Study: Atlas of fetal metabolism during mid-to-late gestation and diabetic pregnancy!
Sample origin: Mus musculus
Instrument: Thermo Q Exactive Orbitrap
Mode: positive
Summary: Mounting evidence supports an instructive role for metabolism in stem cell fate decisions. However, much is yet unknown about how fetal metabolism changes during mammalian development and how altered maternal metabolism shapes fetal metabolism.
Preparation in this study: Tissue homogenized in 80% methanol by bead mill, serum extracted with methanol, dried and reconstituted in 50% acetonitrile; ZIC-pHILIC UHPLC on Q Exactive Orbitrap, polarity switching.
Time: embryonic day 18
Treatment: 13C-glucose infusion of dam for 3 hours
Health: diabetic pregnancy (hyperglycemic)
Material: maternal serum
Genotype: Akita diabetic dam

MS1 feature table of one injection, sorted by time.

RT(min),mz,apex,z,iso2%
11.65,297.960,9.1e3,-,-
11.65,203.150,6.7e3,-,-
11.65,186.912,6.5e3,-,-
11.65,203.006,5.7e3,-,-
11.65,215.138,5.5e3,-,-
11.65,273.959,5.2e3,-,-
11.65,250.993,4.9e3,-,-
11.65,346.981,4.8e3,-,-
11.65,187.132,3.1e3,-,-
11.71,142.948,1.2e5,-,-
11.71,164.930,4.2e4,-,-
11.71,220.925,2.9e4,-,-
11.71,144.927,2.2e4,-,-
11.71,158.922,1.6e4,-,-
11.71,180.903,9.3e3,-,-
11.71,396.915,8.5e3,-,-
11.71,242.906,7.8e3,-,-
11.71,380.893,7.4e3,-,-
11.71,171.172,6.3e3,-,-
11.71,402.875,6.1e3,-,-
11.71,324.898,5.6e3,-,-
11.71,166.975,5.4e3,-,-
11.71,276.920,4.4e3,-,-
11.71,219.983,4.4e3,-,-
11.71,236.899,4.2e3,-,-
11.71,91.054,3.9e3,-,-
11.71,215.076,3.8e3,-,-
11.71,81.017,3.8e3,-,-
11.71,196.080,3.7e3,-,-
11.71,245.149,3.4e3,-,-
11.77,128.953,4.0e4,-,-
11.77,168.946,1.5e4,-,-
11.77,256.058,1.4e4,-,-
11.77,197.016,1.0e4,-,-
11.77,400.886,8.6e3,-,-
11.77,391.959,7.8e3,-,-
11.77,313.982,6.8e3,-,-
11.77,302.916,6.5e3,-,-
11.77,209.068,6.1e3,-,-
11.77,244.932,6.0e3,-,-
11.77,318.938,5.9e3,-,-
11.77,184.920,4.9e3,-,-
11.77,320.926,4.7e3,-,-
11.77,200.128,4.1e3,-,-
11.83,487.211,1.6e4,-,-
11.83,154.049,7.3e3,-,-
11.89,284.196,5.8e4,-,-
11.89,325.159,4.4e4,-,-
11.89,231.068,3.0e4,-,-
11.89,164.066,1.8e4,-,-
11.89,311.034,1.5e4,-,-
11.89,339.263,6.6e3,-,-
11.94,289.052,5.0e4,-,-
11.94,345.047,2.4e4,-,-
12.00,147.105,3.5e5,-,-
12.00,257.152,1.8e5,1,-
12.00,361.120,5.6e4,1,-
12.00,207.091,3.3e4,-,-
12.00,148.134,2.6e4,-,-
12.00,260.171,2.4e4,-,-
12.00,315.186,2.3e4,-,-
12.00,151.096,2.1e4,-,-
12.00,469.014,2.0e4,-,-
12.00,402.163,1.8e4,-,-
12.00,375.136,1.8e4,-,-
12.00,428.274,1.7e4,-,-
12.00,160.107,1.4e4,-,-
12.06,131.089,3.9e5,1,-
12.06,337.181,2.5e5,-,-
12.06,147.103,1.5e5,-,-
12.06,246.180,1.4e5,1,-
12.06,267.071,8.1e4,-,-
12.06,130.070,5.3e4,-,-
12.06,413.175,4.5e4,-,-
12.06,340.188,4.3e4,-,-
12.06,148.162,4.0e4,-,-
12.06,204.134,3.9e4,-,-
12.06,130.125,3.6e4,-,-
12.06,130.090,3.4e4,-,-
12.06,561.256,2.5e4,-,-
12.06,169.071,2.5e4,-,-
12.06,335.185,2.0e4,-,-
12.06,385.243,1.1e4,-,-
12.06,142.122,1.0e4,-,-
12.11,191.076,4.0e5,1,-
12.11,84.081,3.5e5,1,-
12.11,185.068,2.7e5,1,7
12.11,129.102,2.7e5,-,-
12.11,104.071,2.5e5,-,-
12.11,609.385,5.8e4,-,-
12.11,435.157,5.0e4,-,-
12.11,463.280,4.1e4,-,-
12.11,112.076,4.0e4,-,-
12.11,74.024,3.9e4,-,-
12.11,631.367,3.7e4,-,-
12.11,391.184,3.1e4,-,-
12.11,131.083,2.7e4,-,-
12.11,461.291,2.4e4,-,-
12.11,397.190,2.3e4,-,-
12.11,527.249,2.1e4,-,-
12.11,353.155,2.1e4,-,-
12.11,555.134,1.9e4,-,-
12.11,101.107,1.9e4,-,-
12.11,331.173,1.9e4,-,-
12.11,351.044,1.7e4,-,-
12.11,583.238,1.6e4,-,-
12.11,457.139,1.6e4,-,-
12.11,431.010,1.4e4,-,-
12.11,497.149,1.3e4,-,-
12.11,478.158,9.4e3,-,-
12.17,147.120,2.7e5,-,-
12.17,147.136,2.5e5,-,-
12.17,147.086,1.9e5,-,-
12.17,147.101,1.4e5,-,-
12.17,147.122,1.2e5,-,-
12.17,475.168,6.3e4,1,-
12.17,130.070,6.0e4,-,-
12.17,483.287,5.7e4,-,-
12.17,207.050,5.3e4,-,-
12.17,212.062,4.4e4,-,-
12.17,212.084,3.4e4,-,-
12.17,347.073,2.6e4,-,-
12.17,505.268,2.4e4,-,-
12.17,493.178,2.2e4,-,-
12.17,380.181,2.1e4,-,-
12.17,383.102,2.0e4,-,-
12.17,143.081,1.7e4,-,-
12.17,511.152,1.7e4,-,-
12.17,170.091,1.5e4,-,-
12.17,581.249,1.4e4,-,-
12.17,358.127,1.2e4,-,-
12.22,147.125,2.3e5,-,-
12.22,147.099,1.4e5,-,-
12.22,147.090,1.4e5,-,-
12.22,174.123,1.0e5,-,-
12.22,359.163,9.5e4,-,-
12.22,413.163,4.6e4,-,-
12.22,338.184,3.9e4,-,-
12.22,317.217,3.4e4,-,-
12.22,155.106,2.1e4,-,-
12.22,273.160,1.8e4,-,-
12.22,515.160,1.7e4,-,-
12.22,434.333,1.6e4,-,-
12.22,501.164,1.3e4,-,-
12.22,462.144,1.3e4,-,-
12.22,256.174,1.1e4,-,-
12.22,525.009,1.0e4,-,-
12.28,147.138,6.2e4,-,-
12.28,173.109,4.2e4,-,-
12.28,212.014,3.8e4,-,-
12.28,369.055,3.6e4,-,-
12.28,447.032,2.9e4,-,-
12.28,128.070,1.9e4,-,-
12.28,273.067,1.5e4,-,-
12.28,190.049,1.3e4,-,-
12.33,363.045,2.2e4,-,-
12.33,416.026,1.3e4,-,-
12.38,104.071,2.8e5,-,-
12.38,231.068,3.5e4,-,-
12.44,325.142,1.5e4,-,-
12.44,167.081,9.2e3,-,-
12.49,175.090,1.7e5,1,-
12.49,175.103,6.7e4,-,-
12.49,175.131,5.6e4,-,-
12.49,130.050,1.5e4,-,-
12.49,185.117,1.1e4,-,-
12.49,193.133,1.0e4,-,-
12.55,175.142,3.0e5,1,-
12.55,175.108,1.1e5,-,-
12.55,175.148,7.2e4,-,-
12.55,365.187,2.7e4,-,-
12.55,343.205,2.6e4,-,-
12.55,159.087,2.1e4,-,-
12.55,432.236,1.2e4,-,-
12.55,238.179,1.1e4,-,-
12.55,277.198,1.1e4,-,-
12.55,90.092,1.1e4,-,-
12.55,184.133,1.1e4,-,-
12.55,139.050,1.0e4,-,-
12.55,128.107,9.8e3,-,-
12.55,257.168,9.3e3,-,-
12.61,386.205,3.1e5,1,-
12.61,371.211,2.6e5,1,-
12.61,158.092,1.8e5,-,-
12.61,219.108,1.3e5,1,-
12.61,70.065,7.2e4,-,-
12.61,295.077,6.8e4,-,-
12.61,213.074,6.4e4,-,-
12.61,178.128,5.4e4,-,-
12.61,130.097,4.5e4,-,-
12.61,523.340,4.3e4,-,-
12.61,545.323,3.8e4,-,-
12.61,317.059,3.3e4,-,-
12.61,179.090,3.2e4,-,-
12.61,213.094,2.3e4,-,-
12.61,389.126,2.1e4,-,-
12.61,238.114,1.9e4,-,-
12.61,408.187,1.9e4,-,-
12.61,391.051,1.9e4,-,-
12.61,180.074,1.5e4,-,-
